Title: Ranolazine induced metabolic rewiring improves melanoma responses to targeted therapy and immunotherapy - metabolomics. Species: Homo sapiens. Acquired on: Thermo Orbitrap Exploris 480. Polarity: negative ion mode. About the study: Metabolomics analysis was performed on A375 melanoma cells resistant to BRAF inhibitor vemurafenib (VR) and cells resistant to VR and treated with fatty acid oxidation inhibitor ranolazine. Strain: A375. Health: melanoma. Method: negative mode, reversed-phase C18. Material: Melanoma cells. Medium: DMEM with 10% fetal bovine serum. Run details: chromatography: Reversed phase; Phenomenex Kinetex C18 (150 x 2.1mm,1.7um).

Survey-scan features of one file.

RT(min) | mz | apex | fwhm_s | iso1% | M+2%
2.88 | 585.510 | 9.9e5 | 3 | 43 | -
2.88 | 227.399 | 8.7e5 | 2 | - | -
2.88 | 613.541 | 8.6e5 | 3 | 52 | 13
2.88 | 533.352 | 8.4e5 | 4 | 42 | -
2.88 | 762.507 | 7.7e5 | 4 | - | -
2.89 | 202.079 | 2.5e6 | 4 | - | -
2.89 | 128.010 | 1.7e6 | 4 | - | -
2.91 | 116.929 | 3.2e7 | 2 | - | -
2.91 | 141.017 | 1.1e6 | 1 | - | -
2.92 | 158.939 | 2.2e6 | 11 | - | -
2.92 | 112.986 | 8.2e5 | 5 | - | -
2.92 | 443.242 | 1.0e6 | 7 | 22 | 38
2.92 | 128.010 | 9.6e5 | 8 | - | -
2.92 | 587.339 | 8.8e5 | 13 | - | -
2.93 | 83.025 | 4.9e6 | 1 | - | -
2.93 | 145.052 | 2.6e6 | 1 | - | -
2.93 | 131.036 | 1.7e6 | 1 | - | -
2.93 | 65.015 | 9.7e5 | 1 | - | -
2.93 | 157.052 | 8.5e5 | 1 | - | -
2.95 | 141.017 | 1.3e6 | 3 | - | -
2.95 | 106.041 | 3.8e6 | 2 | - | -
2.95 | 391.306 | 8.4e5 | 11 | - | -
2.96 | 389.308 | 2.7e7 | 12 | - | -
2.96 | 375.293 | 6.2e6 | 12 | 19 | 3
2.96 | 415.307 | 1.8e6 | 3 | 22 | 5
2.96 | 391.262 | 1.0e6 | 4 | 26 | 33
2.96 | 116.929 | 3.4e7 | 4 | - | -
2.97 | 134.895 | 1.2e6 | 2 | - | -
2.99 | 112.986 | 8.1e5 | 21 | - | -
2.99 | 116.929 | 2.9e7 | 3 | - | -
3.02 | 117.929 | 2.9e6 | 4 | - | -
3.02 | 136.892 | 1.1e6 | 8 | - | -
3.03 | 887.566 | 6.7e6 | 7 | - | -
3.03 | 511.359 | 1.6e6 | 25 | 31 | 6
3.03 | 141.017 | 1.4e6 | 5 | - | -
3.03 | 889.572 | 9.8e5 | 7 | - | -
3.04 | 83.025 | 1.0e6 | 4 | - | -
3.05 | 134.895 | 3.1e6 | 4 | - | -
3.06 | 116.929 | 1.9e7 | 1 | - | -
3.06 | 390.312 | 6.2e6 | 12 | - | -
3.06 | 683.416 | 7.8e5 | 4 | 47 | -
3.06 | 116.929 | 2.4e7 | 1 | - | -
3.06 | 403.307 | 4.4e6 | 2 | 25 | 3
3.06 | 888.569 | 3.4e6 | 7 | - | -
3.06 | 379.262 | 1.8e6 | 2 | 26 | 38
3.09 | 255.233 | 7.3e7 | 2 | 17 | 1
3.09 | 116.929 | 2.9e7 | 2 | - | -
3.09 | 585.528 | 6.8e6 | 3 | 40 | 7
3.09 | 134.895 | 5.2e6 | 2 | - | -
3.09 | 117.929 | 3.5e6 | 7 | - | -
3.09 | 158.939 | 2.2e6 | 9 | - | -
3.09 | 351.221 | 2.2e6 | 2 | 19 | 4
3.09 | 585.511 | 1.9e6 | 2 | 41 | 5
3.09 | 511.473 | 1.7e6 | 1 | 37 | 6
3.09 | 136.892 | 1.5e6 | 6 | - | -
3.09 | 613.542 | 1.4e6 | 3 | 41 | 8
3.09 | 114.934 | 1.4e6 | 9 | - | -
3.09 | 337.236 | 9.9e5 | 4 | 22 | -
3.09 | 118.927 | 9.1e5 | 7 | - | -
3.10 | 365.265 | 5.2e6 | 15 | 21 | 39
3.10 | 83.025 | 8.4e5 | 6 | - | -
3.14 | 116.929 | 2.1e7 | 3 | - | -
3.14 | 281.249 | 8.2e6 | 2 | 20 | 1
3.14 | 611.544 | 1.1e6 | 2 | 40 | -
3.15 | 509.362 | 4.1e6 | 24 | - | -
3.15 | 536.381 | 1.2e6 | 22 | - | -
3.15 | 913.581 | 1.2e6 | 4 | 62 | 17
3.15 | 849.550 | 7.7e5 | 6 | 44 | 13
3.17 | 116.929 | 1.9e7 | 3 | - | -
3.17 | 141.017 | 1.4e6 | 7 | - | -
3.17 | 136.892 | 9.9e5 | 5 | - | -
3.19 | 457.226 | 9.7e5 | 1 | - | -
3.21 | 83.025 | 4.1e6 | 1 | - | -
3.21 | 145.052 | 1.9e6 | 1 | - | -
3.21 | 131.036 | 1.5e6 | 1 | - | -
3.21 | 65.015 | 1.2e6 | 1 | - | -
3.21 | 90.010 | 8.3e5 | 2 | - | -
3.21 | 510.365 | 1.2e6 | 24 | - | -
3.23 | 141.017 | 1.4e6 | 2 | - | -
3.23 | 136.892 | 9.6e5 | 4 | - | -
3.25 | 141.017 | 1.3e6 | 4 | - | -
3.26 | 141.017 | 1.1e6 | 1 | 7 | -
3.26 | 83.025 | 8.1e5 | 3 | - | -
3.28 | 117.929 | 1.8e6 | 1 | - | -
3.31 | 715.609 | 3.4e6 | 2 | 48 | 13
3.31 | 400.307 | 8.2e5 | 4 | 27 | -
3.32 | 417.322 | 1.3e8 | 4 | 25 | 4
3.32 | 393.278 | 8.2e7 | 5 | 24 | 32
3.32 | 403.306 | 3.1e7 | 4 | 23 | 3
3.32 | 283.264 | 1.6e6 | 3 | 19 | -
3.32 | 117.929 | 1.6e6 | 2 | - | -
3.32 | 746.513 | 8.4e5 | 6 | - | -
3.32 | 202.079 | 1.2e6 | 7 | - | -
3.34 | 627.557 | 9.1e5 | 3 | 45 | 12
3.36 | 116.929 | 2.0e7 | 2 | 0 | -
3.36 | 457.226 | 4.1e6 | 2 | 27 | -
3.36 | 117.929 | 2.4e6 | 6 | - | -
3.36 | 158.939 | 2.3e6 | 5 | - | -
3.36 | 510.365 | 1.5e6 | 25 | - | -
3.36 | 325.184 | 1.0e6 | 16 | - | -
3.36 | 269.249 | 9.7e5 | 2 | - | -
3.36 | 534.409 | 8.0e5 | 19 | - | -
3.36 | 141.017 | 8.5e5 | 1 | - | -
3.38 | 458.229 | 1.4e6 | 1 | 16 | -
3.38 | 677.550 | 1.4e6 | 1 | 43 | -
3.38 | 141.017 | 1.0e6 | 1 | - | -
3.40 | 116.929 | 2.0e7 | 1 | - | -
3.40 | 136.892 | 7.9e5 | 2 | - | -
3.41 | 116.929 | 2.0e7 | 1 | - | -
3.41 | 158.939 | 2.1e6 | 9 | - | -
3.41 | 141.017 | 1.1e6 | 2 | - | -
3.43 | 83.025 | 1.0e6 | 1 | - | -
3.44 | 389.309 | 1.2e7 | 19 | 21 | 3
3.44 | 747.518 | 4.9e6 | 4 | 39 | 11
3.44 | 509.362 | 4.2e6 | 23 | - | -
3.44 | 533.406 | 2.1e6 | 20 | - | -
3.44 | 511.359 | 1.8e6 | 25 | 27 | -
3.44 | 587.339 | 1.1e6 | 2 | 34 | -
3.44 | 536.381 | 9.5e5 | 15 | 32 | 5
3.46 | 116.929 | 1.7e7 | 2 | 0 | -
3.48 | 116.929 | 1.5e7 | 2 | - | -
3.48 | 141.017 | 1.5e6 | 4 | - | -
3.51 | 106.041 | 5.2e6 | 1 | - | -
3.53 | 116.929 | 2.1e7 | 4 | - | -
3.53 | 117.929 | 2.3e6 | 1 | - | -
3.53 | 136.892 | 1.7e6 | 4 | - | -
3.53 | 141.017 | 1.4e6 | 1 | - | -
3.54 | 116.929 | 1.7e7 | 1 | - | -
3.54 | 136.892 | 1.1e6 | 1 | - | -
3.57 | 116.929 | 1.9e7 | 2 | - | -
3.58 | 83.025 | 2.5e6 | 4 | - | -
3.58 | 145.052 | 1.0e6 | 1 | - | -
3.60 | 117.929 | 3.1e6 | 4 | - | -
3.60 | 136.892 | 1.5e6 | 5 | - | -
3.61 | 116.929 | 2.3e7 | 1 | - | -
3.62 | 134.895 | 2.6e6 | 2 | - | -
3.64 | 116.929 | 3.0e7 | 5 | 0 | 3
3.64 | 117.929 | 3.5e6 | 2 | - | -
3.64 | 158.939 | 3.1e6 | 14 | - | -
3.65 | 114.934 | 1.5e6 | 2 | - | -
3.65 | 106.041 | 1.2e6 | 1 | - | -
3.65 | 283.264 | 2.9e7 | 3 | 19 | 1
3.65 | 134.895 | 5.2e6 | 3 | - | -
3.65 | 136.892 | 1.5e6 | 5 | - | -
3.66 | 83.025 | 3.1e6 | 4 | - | -
3.66 | 379.252 | 1.3e6 | 3 | 19 | 4
3.66 | 275.054 | 8.1e5 | 21 | - | -
3.67 | 613.560 | 1.5e6 | 4 | - | -
3.67 | 107.036 | 1.4e6 | 2 | - | -
3.67 | 365.265 | 3.5e6 | 20 | 18 | 37
3.67 | 341.174 | 1.1e6 | 16 | - | -
3.69 | 134.895 | 4.5e6 | 4 | - | -
3.69 | 655.385 | 1.5e6 | 2 | 42 | -
3.69 | 631.341 | 1.1e6 | 2 | 45 | 26
3.71 | 83.025 | 5.1e6 | 4 | - | -
3.71 | 145.052 | 9.2e5 | 1 | - | -
3.72 | 116.929 | 2.7e7 | 3 | - | -
3.72 | 136.892 | 1.4e6 | 3 | - | -
3.74 | 117.929 | 3.2e6 | 6 | 9 | -
3.74 | 141.017 | 2.3e6 | 4 | - | -
3.74 | 116.929 | 2.7e7 | 3 | - | -
3.75 | 83.025 | 5.7e6 | 4 | 4 | -
3.76 | 375.294 | 4.5e6 | 3 | 21 | 3
3.76 | 863.566 | 4.7e6 | 3 | 50 | 13
3.76 | 88.004 | 1.8e6 | 2 | - | -
3.76 | 365.219 | 8.3e5 | 6 | 17 | -
3.77 | 889.581 | 1.3e6 | 2 | 49 | 14
3.77 | 786.529 | 1.2e6 | 2 | 53 | -
3.77 | 788.545 | 3.3e6 | 2 | 49 | 10
3.77 | 760.513 | 1.8e6 | 2 | 34 | 6
3.77 | 834.529 | 1.2e6 | 2 | 66 | -
3.77 | 155.002 | 9.1e5 | 3 | - | -
3.77 | 836.545 | 8.1e5 | 2 | 61 | -
3.77 | 308.099 | 8.0e5 | 2 | 11 | -
3.78 | 519.391 | 1.4e6 | 3 | 30 | 6
3.78 | 141.017 | 4.9e6 | 2 | - | -
3.78 | 389.291 | 9.6e5 | 8 | 25 | -
3.78 | 436.283 | 8.0e5 | 2 | 25 | -
3.79 | 127.001 | 3.4e6 | 2 | - | -
3.80 | 141.017 | 2.9e7 | 2 | 4 | 1
3.80 | 223.020 | 1.8e6 | 1 | 5 | -
3.80 | 305.023 | 1.7e6 | 1 | 9 | -
3.80 | 112.986 | 1.2e6 | 3 | - | -
3.80 | 291.007 | 1.0e6 | 1 | 8 | -
3.82 | 83.025 | 2.8e6 | 2 | - | -
3.82 | 198.897 | 1.2e6 | 1 | - | -
3.82 | 196.902 | 8.4e5 | 2 | - | -
3.83 | 116.929 | 2.8e6 | 2 | - | -
3.85 | 239.078 | 7.8e5 | 20 | - | -
3.86 | 157.123 | 8.1e5 | 7 | - | -
3.87 | 83.025 | 2.2e6 | 4 | - | -
3.88 | 116.929 | 3.0e6 | 1 | - | -
3.89 | 134.895 | 1.2e6 | 9 | - | -
3.91 | 116.929 | 3.5e6 | 2 | - | -
3.91 | 83.025 | 2.3e6 | 3 | - | -
3.94 | 194.906 | 3.3e6 | 14 | - | -
3.95 | 116.929 | 3.3e6 | 5 | - | -
3.98 | 83.025 | 2.2e6 | 4 | - | -
4.05 | 83.025 | 2.5e6 | 3 | - | -
4.07 | 116.929 | 2.7e6 | 2 | - | -
